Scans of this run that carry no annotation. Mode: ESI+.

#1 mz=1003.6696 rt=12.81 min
259.128 | 576
272.957 | 836
313.111 | 562
315.128 | 836
331.121 | 663
337.103 | 1311
341.121 | 591
341.262 | 1210
343.267 | 547
349.131 | 750
377.122 | 1484
379.132 | 1038
395.139 | 663
434.187 | 605
888.611 | 591
943.654 | 2018
944.633 | 994
1000.708 | 3069
1001.714 | 1614
1003.669 | 10000

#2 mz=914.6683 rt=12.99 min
181.043 | 1802
191.133 | 2612
243.106 | 2747
287.095 | 2297
293.181 | 3064
305.100 | 4685
305.173 | 2297
315.084 | 1847
333.102 | 3604
348.224 | 1892
351.105 | 6035
352.108 | 2297
745.486 | 2343
746.454 | 1711
746.514 | 1937
805.512 | 1982
857.608 | 3604
858.627 | 2703
859.619 | 2207
884.668 | 1711
911.667 | 2974
912.655 | 6533
914.669 | 10000

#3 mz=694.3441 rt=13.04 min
329.197 | 298
465.147 | 318
575.355 | 287
597.260 | 308
637.287 | 539
638.285 | 272
640.286 | 349
653.321 | 10000
654.320 | 3638
655.321 | 3843
656.321 | 1591
657.329 | 308
657.486 | 200
691.441 | 323

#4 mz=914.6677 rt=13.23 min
245.078 | 4456
251.973 | 3213
259.103 | 2124
277.106 | 4714
291.090 | 3472
293.173 | 2228
297.065 | 2954
305.106 | 3315
307.115 | 2383
309.100 | 5542
311.121 | 2073
315.200 | 3162
324.113 | 2073
333.099 | 10000
351.108 | 7202
351.155 | 2124
352.119 | 2124
699.534 | 3108
744.482 | 2539
745.492 | 2073
799.527 | 3679
806.534 | 2177
857.614 | 3833
858.617 | 3628
911.657 | 6528
912.676 | 9482
914.673 | 3523

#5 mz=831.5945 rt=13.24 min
129.990 | 542
221.085 | 989
247.049 | 552
265.063 | 1282
266.067 | 969
283.082 | 531
477.211 | 469
607.337 | 438
608.332 | 531
719.475 | 1843
720.470 | 1166
829.630 | 594
830.061 | 479
831.596 | 10000

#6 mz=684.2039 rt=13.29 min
149.043 | 2803
207.033 | 988
221.084 | 3899
222.085 | 1602
223.088 | 1161
225.042 | 3430
226.041 | 1082
239.098 | 1976
241.091 | 948
281.047 | 1855
285.010 | 1428
286.005 | 1121
295.104 | 1842
299.067 | 2937
300.064 | 1002
301.068 | 1014
341.020 | 1562
342.022 | 1108
355.071 | 4685
356.072 | 1949
359.028 | 4792
360.032 | 1428
361.028 | 1509
419.001 | 961
429.090 | 6289
430.087 | 2871
431.091 | 1415
684.200 | 10000

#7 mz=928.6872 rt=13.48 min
129.072 | 1459
185.099 | 1650
191.180 | 1650
213.090 | 1650
259.090 | 2776
260.099 | 1196
261.110 | 2177
277.106 | 2034
287.098 | 2081
288.159 | 1364
305.106 | 3994
306.106 | 2393
323.116 | 9067
324.119 | 3301
325.099 | 1124
362.168 | 1722
565.371 | 1244
587.351 | 1411
756.543 | 1818
759.504 | 1986
816.564 | 1411
819.518 | 1842
820.544 | 1388
869.682 | 1172
871.634 | 2559
872.636 | 2896
926.678 | 3684
928.685 | 10000

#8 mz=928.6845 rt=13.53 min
231.114 | 1583
233.117 | 1666
259.099 | 3694
261.117 | 1250
277.108 | 2084
287.089 | 1472
295.114 | 2749
305.106 | 5166
306.103 | 1250
323.115 | 10000
324.125 | 3472
345.202 | 1777
352.177 | 1583
362.159 | 3389
399.254 | 1694
435.242 | 1583
453.253 | 1389
699.477 | 1194
756.530 | 1611
759.492 | 1389
812.604 | 1306
816.560 | 1444
866.677 | 1306
868.654 | 1583
871.618 | 3555
872.630 | 5112
926.680 | 4028
928.689 | 7891

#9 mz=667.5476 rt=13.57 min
284.275 | 558
565.427 | 520
664.490 | 496
667.545 | 10000

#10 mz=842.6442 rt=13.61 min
279.083 | 2917
411.247 | 3386
561.345 | 2135
571.414 | 2708
621.354 | 3125
730.537 | 2761
785.586 | 2031
839.609 | 3855
840.116 | 4949
840.624 | 6147
842.643 | 10000

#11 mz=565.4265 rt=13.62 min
282.280 | 814
283.282 | 632
299.304 | 324
310.307 | 1359
311.303 | 324
562.386 | 308
563.381 | 537
565.426 | 10000

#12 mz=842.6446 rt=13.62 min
235.101 | 1285
279.083 | 3408
297.120 | 1592
449.222 | 1396
486.895 | 1648
561.347 | 1984
572.399 | 1592
572.894 | 1509
573.388 | 1285
574.426 | 1927
616.384 | 1257
621.371 | 1592
651.478 | 1425
653.480 | 1592
673.467 | 1229
728.508 | 2123
730.513 | 1173
733.493 | 3213
734.489 | 1927
785.564 | 1760
840.615 | 1732
842.644 | 10000

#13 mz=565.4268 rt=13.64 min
281.301 | 559
282.279 | 1259
283.290 | 462
309.325 | 731
310.309 | 839
311.308 | 613
563.342 | 850
563.498 | 720
565.425 | 10000

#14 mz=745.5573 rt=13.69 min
409.174 | 532
521.305 | 1838
522.314 | 1597
633.433 | 4067
634.448 | 2053
635.438 | 798
636.459 | 634
709.378 | 1242
743.541 | 482
744.048 | 773
745.559 | 10000

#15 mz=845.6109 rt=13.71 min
189.090 | 316
207.104 | 457
235.097 | 681
236.095 | 311
251.092 | 311
261.077 | 273
279.087 | 2195
280.095 | 430
281.111 | 261
297.098 | 1523
298.098 | 481
450.213 | 220
561.344 | 657
621.362 | 316
673.465 | 842
674.469 | 466
730.531 | 213
731.516 | 237
733.485 | 1198
734.494 | 538
735.488 | 208
785.587 | 1456
786.592 | 495
787.597 | 311
788.604 | 234
842.650 | 1138
843.651 | 966
845.614 | 10000

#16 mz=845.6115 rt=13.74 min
207.101 | 704
217.085 | 442
233.080 | 219
235.098 | 649
236.102 | 141
251.090 | 271
261.078 | 393
279.088 | 2225
280.091 | 437
297.099 | 837
305.171 | 285
317.173 | 178
449.214 | 236
561.344 | 320
618.394 | 150
621.361 | 230
673.469 | 991
674.477 | 436
730.527 | 294
731.533 | 225
733.488 | 1191
734.495 | 648
785.591 | 1140
786.599 | 756
787.595 | 169
842.650 | 1141
843.655 | 765
845.614 | 10000

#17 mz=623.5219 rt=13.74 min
620.397 | 606
621.425 | 1267
621.562 | 553
623.525 | 10000

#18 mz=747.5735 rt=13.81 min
523.320 | 370
525.329 | 389
626.959 | 584
634.424 | 379
635.447 | 2830
636.455 | 1304
637.455 | 428
645.532 | 438
709.377 | 1547
710.382 | 701
711.373 | 934
743.544 | 477
744.562 | 584
744.976 | 691
745.463 | 447
745.558 | 3298
745.706 | 545
747.572 | 10000

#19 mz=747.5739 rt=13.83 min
297.075 | 543
411.198 | 448
505.316 | 419
523.316 | 1200
524.316 | 714
596.086 | 571
635.443 | 1495
636.453 | 714
709.375 | 495
710.386 | 552
744.045 | 762
745.453 | 371
745.563 | 1591
747.571 | 10000

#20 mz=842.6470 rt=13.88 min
87.881 | 963
105.068 | 906
207.099 | 2522
215.073 | 1317
233.083 | 822
235.097 | 1813
251.095 | 1954
261.077 | 2068
279.087 | 10000
280.092 | 1729
297.097 | 6729
305.169 | 1628
539.359 | 1034
561.342 | 1388
651.487 | 963
673.464 | 4631
674.467 | 1375
728.528 | 864
730.522 | 1020
733.485 | 2620
734.495 | 1289
785.587 | 5581
786.600 | 3159
787.271 | 822
839.606 | 779
840.109 | 1246
840.637 | 1572
842.650 | 4236

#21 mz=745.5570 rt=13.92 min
195.010 | 840
347.170 | 504
409.171 | 517
460.311 | 530
503.299 | 543
505.323 | 569
521.306 | 1331
633.438 | 4211
634.442 | 943
635.450 | 1395
636.462 | 620
637.461 | 788
709.378 | 1318
741.562 | 543
743.564 | 1072
744.041 | 517
745.557 | 10000

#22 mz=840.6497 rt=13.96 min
151.084 | 1007
182.190 | 657
205.088 | 797
215.073 | 797
233.082 | 2727
235.099 | 1007
251.093 | 2181
261.076 | 1594
279.087 | 10000
280.088 | 1720
297.096 | 5327
298.101 | 965
409.217 | 699
477.326 | 797
561.344 | 881
621.358 | 881
651.479 | 671
652.476 | 1007
673.453 | 1846
730.525 | 909
733.492 | 1832
734.487 | 951
763.598 | 965
785.591 | 1678
786.600 | 1230
790.206 | 797
837.532 | 783
839.086 | 909

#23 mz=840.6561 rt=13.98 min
187.077 | 1469
189.088 | 1538
205.085 | 1259
233.081 | 2168
234.087 | 2401
235.111 | 1072
251.091 | 2610
261.078 | 2937
262.083 | 1609
279.088 | 10000
280.093 | 2307
297.097 | 6714
391.288 | 1002
521.348 | 1049
561.341 | 2332
581.371 | 979
621.359 | 1469
651.491 | 1399
652.495 | 956
673.468 | 3428
733.485 | 1422
734.490 | 1212
785.594 | 4219
786.626 | 956
840.649 | 2798

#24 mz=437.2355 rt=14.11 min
265.963 | 612
417.775 | 695
435.181 | 495
435.217 | 2427
437.235 | 10000

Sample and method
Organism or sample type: Tunicata
Instrument: Bruker Maxis qTOF
Preparation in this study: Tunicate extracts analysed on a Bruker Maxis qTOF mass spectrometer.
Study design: Extracts of South African tunicates were profiled by LC-MS/MS for molecular networking. The runs are individual collected specimens with no designed comparison.
This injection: material: tunicate extract; method: Bruker Maxis qTOF; setting: South Africa marine collection
Title: South African Tunicate Collection
